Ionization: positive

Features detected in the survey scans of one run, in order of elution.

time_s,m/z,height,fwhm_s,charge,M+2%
608,113.020,1.4e1,6,-,-
608,100.512,3.2e1,22,-,-
608,155.001,3.1e1,7,-,-
608,201.016,2.1e1,5,-,-
608,125.975,7.9e0,5,-,-
609,140.963,1.0e1,3,-,-
609,145.936,1.0e1,4,-,-
609,112.961,8.1e0,3,-,-
610,186.965,2.7e1,5,-,-
610,694.402,3.3e1,4,-,-
610,112.524,9.1e0,10,-,-
611,366.153,1.5e1,3,-,-
611,191.182,8.1e0,3,-,-
611,335.276,1.5e1,4,-,-
612,360.331,2.0e1,3,-,-
612,115.971,2.0e1,3,-,-
612,117.958,7.1e0,5,-,-
613,569.269,1.2e1,3,-,-
613,256.918,4.1e0,3,-,-
613,699.352,2.8e1,4,-,-
613,701.371,5.9e0,6,-,-
614,258.898,7.5e0,6,-,-
615,128.959,3.5e1,5,-,-
615,169.986,1.1e1,5,-,-
615,461.283,9.1e0,5,-,-
615,183.986,7.1e0,4,-,-
615,114.974,6.1e0,5,-,-
615,101.511,5.1e0,3,-,-
615,182.990,3.6e1,5,-,-
615,201.019,3.0e1,4,-,-
615,242.894,5.1e0,5,-,-
616,184.998,1.9e1,4,-,-
616,213.907,5.1e0,4,-,-
616,700.376,1.2e1,8,-,-
616,376.333,6.1e0,3,-,-
616,176.978,5.6e0,6,-,-
616,102.015,4.1e0,4,-,-
617,694.418,3.4e1,4,-,-
617,659.388,2.2e1,5,-,-
617,159.970,1.1e1,5,-,-
